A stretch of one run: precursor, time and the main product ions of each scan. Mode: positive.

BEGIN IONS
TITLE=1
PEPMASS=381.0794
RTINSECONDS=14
97.0182 2
153.0025 2
381.0792 100
END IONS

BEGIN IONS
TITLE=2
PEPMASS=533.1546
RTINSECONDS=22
170.0343 5
182.0321 24
191.0394 47
200.0441 20
261.0285 12
263.0603 29
272.0651 49
279.0381 10
281.0707 24
282.0704 5
321.0476 21
323.0832 5
344.0847 10
353.0922 45
354.0936 6
362.0960 100
363.0619 6
363.0988 7
381.0635 4
END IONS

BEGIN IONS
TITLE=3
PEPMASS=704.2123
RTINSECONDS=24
145.0500 4
163.0601 12
325.1130 5
353.0917 5
362.0969 31
365.1052 100
366.1078 6
END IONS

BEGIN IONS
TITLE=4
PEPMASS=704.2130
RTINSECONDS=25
145.0506 5
163.0602 13
325.1121 5
353.0918 5
362.0969 29
365.1054 100
366.1092 6
END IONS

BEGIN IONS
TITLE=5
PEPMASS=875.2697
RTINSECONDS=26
362.0965 100
363.0999 12
533.1539 13
533.6588 6
END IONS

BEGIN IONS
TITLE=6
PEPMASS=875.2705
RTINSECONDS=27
362.0967 100
363.0989 8
533.1542 12
533.6534 5
END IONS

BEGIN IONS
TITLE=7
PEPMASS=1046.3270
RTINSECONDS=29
163.0616 6
325.1111 7
362.0968 100
363.0964 11
365.1042 16
533.1553 42
533.6556 15
534.1594 7
END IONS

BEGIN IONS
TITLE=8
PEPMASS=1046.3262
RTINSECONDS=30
163.0595 7
325.1119 8
362.0965 100
363.0985 6
365.1059 17
533.1541 49
533.6570 15
534.1583 6
END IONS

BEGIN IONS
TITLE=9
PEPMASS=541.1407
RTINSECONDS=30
85.0325 7
97.0305 16
127.0399 19
152.0605 6
163.0582 21
167.0127 6
182.0403 8
189.0253 6
198.9715 8
210.9618 6
216.9797 7
228.9844 13
250.9921 8
258.9843 11
261.0233 6
271.0546 7
275.0029 16
275.9999 23
277.0013 100
288.9953 12
295.0098 26
300.9987 13
301.0481 6
307.0144 14
337.0240 14
338.0220 7
349.0272 13
365.0992 17
366.1350 8
370.0850 7
379.0311 23
395.0561 7
396.9776 6
397.0440 49
398.0464 17
399.0358 10
END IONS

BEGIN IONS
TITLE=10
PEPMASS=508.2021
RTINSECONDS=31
120.0810 100
121.0845 7
131.0496 8
149.0589 6
166.0857 79
167.0887 8
365.1070 17
END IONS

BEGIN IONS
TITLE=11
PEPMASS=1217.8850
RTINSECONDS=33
163.0597 8
204.0881 7
325.1140 12
343.1236 12
360.1464 10
362.0957 100
363.0951 11
365.1095 18
366.1397 7
533.1572 53
533.6563 47
534.1532 8
535.1599 5
704.2158 9
704.7309 6
705.2183 5
707.2269 4
876.2888 11
END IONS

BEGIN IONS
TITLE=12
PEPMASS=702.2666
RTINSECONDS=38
85.0291 5
145.0494 18
163.0604 34
164.0642 4
191.0373 7
263.0624 6
272.0652 15
325.1131 23
343.1218 5
344.0888 6
353.0902 11
362.0978 100
363.1047 11
365.1082 26
END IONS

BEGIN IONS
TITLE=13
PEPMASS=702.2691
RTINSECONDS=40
145.0497 18
163.0608 42
200.0442 7
281.0737 8
325.1125 12
343.1243 7
353.0945 10
362.0958 100
363.1037 5
365.1071 25
END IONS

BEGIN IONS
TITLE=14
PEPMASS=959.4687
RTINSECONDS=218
183.1497 22
189.1237 7
211.1440 24
286.1763 100
287.1786 13
858.4103 6
END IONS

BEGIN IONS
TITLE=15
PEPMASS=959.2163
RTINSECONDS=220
183.1486 27
190.1257 5
211.1416 30
286.1763 100
287.1805 21
385.2436 7
734.5628 5
787.5995 5
829.2065 4
830.3642 5
858.4024 5
858.9214 11
863.1635 4
888.4366 4
END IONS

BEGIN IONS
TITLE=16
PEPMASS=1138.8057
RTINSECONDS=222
138.0577 5
171.1216 7
175.0314 6
183.1475 17
207.1077 5
211.1470 10
233.0851 9
233.1669 12
261.1656 6
286.1746 100
287.1810 7
288.1781 9
385.2389 7
386.2351 5
797.2994 6
921.9206 5
936.9876 7
1007.7924 8
1014.0023 6
1025.7996 5
1035.9633 7
1037.7820 5
1037.9818 5
1038.0541 7
1042.2424 5
1048.8842 6
1067.0343 5
1067.5143 9
1067.7708 8
1091.6458 6
1115.2836 5
END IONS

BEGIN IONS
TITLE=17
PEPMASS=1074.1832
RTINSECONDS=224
183.1462 12
189.1226 6
211.1445 10
286.1764 100
287.1801 19
385.2447 5
774.9855 5
845.7131 4
846.3942 4
896.0819 6
902.4030 8
903.8726 5
939.7755 5
940.1044 9
978.8120 5
979.1321 7
979.4626 4
END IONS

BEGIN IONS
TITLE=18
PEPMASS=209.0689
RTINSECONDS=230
101.0079 6
102.9731 7
132.9583 5
135.0028 7
137.1000 9
138.0365 6
147.0512 5
149.0597 7
152.8972 7
153.0172 6
155.0406 12
160.9887 6
172.9532 5
173.0463 6
174.0336 5
175.0264 6
188.9739 5
191.0627 36
192.0415 5
195.9876 5
209.0683 100
END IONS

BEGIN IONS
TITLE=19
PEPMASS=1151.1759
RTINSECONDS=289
136.0757 18
169.0984 34
169.1346 20
183.1487 59
209.0909 18
211.1441 56
217.1340 26
226.1190 100
227.1268 23
244.1668 25
245.1275 43
261.1205 34
268.1661 44
282.1838 28
318.1450 27
340.1636 43
344.2003 27
367.2377 35
410.2422 41
437.2198 25
453.2439 34
473.2353 51
515.7673 18
566.3283 29
578.2870 19
584.3082 47
584.7998 31
585.3202 27
621.8515 19
676.4431 20
677.4084 25
682.3652 35
683.3738 33
739.4080 21
889.5416 28
942.4991 25
END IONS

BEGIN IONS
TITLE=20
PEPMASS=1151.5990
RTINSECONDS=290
169.0964 50
169.1336 24
183.1483 56
197.1280 23
211.1439 50
226.1195 100
233.1291 44
245.1253 61
268.1641 59
318.1413 25
324.2362 22
339.2351 24
340.1684 49
344.1956 23
367.2321 45
410.2376 73
437.2278 28
453.2452 37
460.2189 28
465.2137 34
473.2434 33
550.3102 30
566.3301 55
578.2933 41
578.3383 24
579.2949 27
584.3139 39
584.8080 30
677.4030 22
682.3601 43
683.3758 27
889.5485 39
890.5513 31
942.4958 41
1030.5284 33
1127.1377 35
END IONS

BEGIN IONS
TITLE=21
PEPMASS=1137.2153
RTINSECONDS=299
84.0448 9
115.0853 19
136.0743 14
169.0953 10
169.1314 13
183.1501 29
198.1205 8
211.1436 38
212.1469 11
217.1349 16
226.1176 100
233.1297 11
245.1266 15
268.1663 23
282.1799 13
309.1558 14
323.1721 15
324.2307 14
327.1667 15
340.1626 15
344.1951 9
354.1799 9
367.2365 12
410.2389 13
422.2360 8
436.2567 23
452.3249 9
453.2499 17
473.2423 11
493.2751 8
511.2853 10
566.3235 12
624.3700 10
629.3237 9
677.3959 10
716.3685 9
END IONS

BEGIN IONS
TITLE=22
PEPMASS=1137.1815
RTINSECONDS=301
115.0888 23
120.0808 18
169.1312 24
171.1105 16
183.1509 40
197.1256 16
198.1263 29
211.1455 76
217.1329 19
226.1188 100
226.1596 20
228.1330 17
245.1306 17
282.1795 29
295.1435 24
323.1742 30
324.2261 27
327.1669 17
339.2026 15
340.1685 21
354.1761 17
356.1899 14
367.2298 29
408.2227 16
408.2595 13
410.2346 14
436.2540 47
453.2492 28
465.2107 17
467.2551 17
473.2339 14
511.2784 19
533.3085 15
598.2967 17
677.3848 14
1060.6146 15
END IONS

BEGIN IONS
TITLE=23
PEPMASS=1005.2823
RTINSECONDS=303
115.0888 14
129.1021 13
136.0751 12
169.1332 12
183.1498 41
198.1242 15
209.0914 17
211.1465 45
217.1336 12
226.1180 100
227.1222 25
233.1271 11
245.1300 23
282.1840 21
309.1538 13
323.1684 35
324.2229 12
325.1827 17
327.1695 17
367.2273 14
408.2553 11
410.2392 18
426.2518 14
436.2539 31
437.2137 14
437.2560 12
453.2411 20
470.2415 12
473.2333 11
507.2166 17
566.3319 11
598.3130 11
624.3702 16
697.3696 13
862.4697 14
905.4866 15
END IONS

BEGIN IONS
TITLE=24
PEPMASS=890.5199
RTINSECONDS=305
110.0703 23
115.0880 18
120.0790 9
169.1340 9
181.0975 18
183.1495 40
197.1346 10
198.1234 23
200.1364 9
211.1431 37
226.1180 100
227.1092 24
233.1293 15
268.1653 12
309.1584 10
310.2178 9
318.1457 13
323.1664 18
327.1695 9
354.1812 13
365.2062 11
396.2284 12
410.2366 10
436.2551 13
466.2441 9
501.2823 9
507.2197 18
550.2925 9
566.3267 10
578.3125 14
598.2966 11
624.3798 13
663.4247 11
697.3652 12
716.3622 12
727.9182 9
END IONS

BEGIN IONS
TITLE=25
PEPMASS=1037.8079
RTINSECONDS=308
136.0741 15
183.1485 36
185.0916 11
198.1256 13
211.1429 40
217.1374 11
226.1177 100
226.1532 14
227.1112 13
228.1330 13
245.1287 10
318.1451 11
323.1765 19
324.2340 10
325.1995 12
325.2260 12
327.1656 10
339.2075 10
340.1595 21
356.1894 10
367.2317 18
410.2375 13
436.2512 19
437.2640 11
453.2464 14
465.2114 9
473.2412 12
507.2204 16
511.2832 10
566.3266 13
570.2989 9
598.3242 10
677.4070 14
763.5734 10
788.4281 15
1031.5802 10
END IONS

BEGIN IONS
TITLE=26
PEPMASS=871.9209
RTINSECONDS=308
84.0453 18
101.0732 21
110.0723 20
115.0874 31
120.0786 23
169.0972 20
169.1330 29
183.1474 51
197.1264 21
198.1238 38
200.1437 16
211.1465 54
226.1185 100
227.1165 32
257.1292 15
308.1633 13
323.1698 14
327.1629 12
339.2012 26
340.1849 13
354.1656 17
356.1879 16
369.2443 15
410.2397 22
424.2477 16
436.2562 32
437.2250 12
445.2423 13
453.2397 15
466.2354 13
487.2914 13
600.2789 15
604.3247 12
624.3776 14
682.8656 14
767.4289 15
END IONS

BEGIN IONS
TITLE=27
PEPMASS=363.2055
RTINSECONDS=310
183.0707 9
201.0789 17
219.0915 17
237.1010 100
238.1085 5
255.1125 10
END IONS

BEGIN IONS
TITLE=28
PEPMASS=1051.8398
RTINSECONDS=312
115.0882 17
159.0915 12
183.1494 28
197.1264 25
198.1220 19
203.1190 23
211.1438 64
212.1397 15
226.1197 100
226.1577 16
227.1219 20
231.1153 20
260.1052 12
295.1819 12
308.1992 13
309.1544 13
323.1701 43
324.1734 22
354.1758 24
381.2107 12
388.1616 13
409.2713 14
436.2543 36
438.3106 13
452.2870 21
453.2387 16
470.2530 14
519.2696 15
598.2968 26
599.3127 17
606.3558 12
624.3735 28
625.3763 16
697.3653 16
813.4404 14
946.5329 19
END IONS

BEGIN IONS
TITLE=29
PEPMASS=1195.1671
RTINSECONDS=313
169.1312 23
183.1480 69
198.1252 31
205.1178 24
211.1443 68
226.1189 100
226.1572 19
268.1270 64
286.1423 66
309.1574 18
323.1710 29
327.1715 25
339.2029 21
342.1856 21
354.1803 26
371.2268 36
381.2149 35
399.2213 54
436.2545 61
440.2546 21
470.2450 44
511.2831 54
598.3029 31
624.3677 27
697.3698 22
784.9441 27
834.5131 21
862.4860 21
889.5060 27
905.4818 24
910.5132 21
946.5300 27
947.5436 22
1059.6135 32
1060.5986 37
1143.6437 30
END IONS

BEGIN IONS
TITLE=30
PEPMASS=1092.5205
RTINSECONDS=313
115.0885 14
169.1338 11
183.1475 29
184.1518 13
185.0920 21
197.1284 12
198.1211 26
211.1438 40
212.1392 12
226.1179 100
226.1489 12
227.1175 13
245.1285 18
268.1263 24
286.1425 28
298.1772 13
309.1506 13
310.2048 16
312.1924 13
323.1702 15
325.1906 12
327.1646 15
371.2257 12
381.2117 31
399.2207 23
426.2321 13
436.2533 29
453.2517 14
511.2970 21
598.3046 11
598.3292 12
624.3727 22
666.3503 11
691.3829 12
698.3717 11
890.5620 13
END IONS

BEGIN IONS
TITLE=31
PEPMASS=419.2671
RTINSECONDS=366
211.1007 10
229.1103 22
247.1214 61
248.1234 6
265.1327 100
266.1364 11
283.1437 9
END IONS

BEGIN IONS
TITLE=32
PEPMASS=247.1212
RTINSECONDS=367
74.9787 9
82.9837 8
84.9767 7
110.9738 5
116.9849 8
123.0131 8
127.0169 5
128.9857 11
132.0672 6
133.1026 6
141.0581 8
155.0900 6
168.9850 7
173.0575 6
181.0529 5
190.0523 6
190.9502 6
192.9399 5
193.0784 5
206.9842 8
211.1026 24
213.1304 5
225.0795 5
229.1162 30
230.1135 5
231.1453 5
247.1204 100
END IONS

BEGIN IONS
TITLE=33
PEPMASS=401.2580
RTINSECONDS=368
211.0987 12
229.1121 18
247.1213 61
248.1259 6
249.1575 7
265.1318 100
266.1358 10
283.1407 9
END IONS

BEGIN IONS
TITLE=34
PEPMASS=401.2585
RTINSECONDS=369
211.0994 8
212.1035 5
229.1120 19
247.1208 49
248.1232 5
249.1550 7
265.1333 100
266.1355 5
267.1291 5
283.1440 6
END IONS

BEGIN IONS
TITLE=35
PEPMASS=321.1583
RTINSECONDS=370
103.0729 7
114.9968 6
118.9996 6
130.9995 19
149.0125 14
151.0057 7
153.0097 7
157.9863 6
164.9839 10
167.0214 35
201.9072 7
211.0968 16
212.0600 7
217.0933 6
225.0762 8
227.0749 8
229.1115 8
237.0438 6
237.1041 6
245.0807 6
247.1232 45
265.1317 100
266.1361 9
279.0608 6
280.0933 6
283.1609 7
303.1456 10
310.8430 6
321.1603 6
END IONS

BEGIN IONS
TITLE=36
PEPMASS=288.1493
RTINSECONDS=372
132.9631 4
136.9188 5
153.0128 5
155.0067 4
157.9996 5
169.0560 4
190.9654 4
205.0134 4
211.0979 20
212.1123 5
219.1088 6
229.1124 21
230.1083 6
245.0635 5
247.1228 59
248.1317 7
265.1323 100
266.1588 6
276.3021 5
281.1067 4
283.1455 23
END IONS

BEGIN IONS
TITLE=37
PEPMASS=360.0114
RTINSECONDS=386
85.0284 7
109.0615 6
125.9931 5
131.0014 10
134.9941 5
161.0174 7
163.0377 5
167.0224 11
168.9811 6
194.0760 6
210.9686 5
213.0820 5
239.1351 21
243.0646 5
245.1056 11
252.0857 8
257.1429 8
258.1444 8
268.9972 6
275.1530 100
275.2575 5
276.1554 20
277.1583 7
279.1617 5
283.1543 6
293.1652 43
294.1688 9
311.1759 11
313.2872 5
325.1699 8
341.0544 6
345.2315 6
END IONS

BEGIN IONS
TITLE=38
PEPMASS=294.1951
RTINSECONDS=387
93.0209 6
95.0855 11
103.0233 7
105.0837 6
109.1017 5
112.9950 5
119.0015 6
129.0226 4
131.0026 28
134.9979 5
145.1062 5
149.0113 47
149.0722 5
152.0103 5
167.0226 38
168.0297 6
191.0481 7
201.1910 7
203.1122 5
220.1821 5
223.0499 18
239.1308 16
240.1376 6
253.9145 4
257.1436 39
257.2088 10
258.1437 6
273.1305 4
275.1532 100
276.1599 12
277.1558 5
END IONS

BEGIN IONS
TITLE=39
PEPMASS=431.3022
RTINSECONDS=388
95.0857 10
112.0243 6
112.9952 6
121.0315 19
131.0005 38
149.0110 48
165.9721 6
166.0892 6
167.0205 62
183.1727 7
203.1155 38
212.1175 8
213.1188 6
223.0488 100
224.0540 10
239.1321 16
241.0573 6
257.1432 38
257.2126 13
257.2956 6
258.1385 8
275.1546 100
276.1572 12
277.1530 6
293.1643 33
294.1670 8
294.1968 17
301.1692 7
313.1650 10
331.1851 45
332.1840 12
335.6755 6
346.1942 6
349.1919 64
350.1921 14
372.2073 6
END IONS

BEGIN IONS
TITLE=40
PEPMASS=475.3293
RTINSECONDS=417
239.1324 11
257.1418 24
275.1524 100
276.1558 10
293.1641 44
294.1673 7
311.1730 5
END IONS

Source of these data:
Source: Homo sapiens
Acquired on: maXis
Clinical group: healthy
Extract: methanol-water (4:1)
Material: breast milk
Method: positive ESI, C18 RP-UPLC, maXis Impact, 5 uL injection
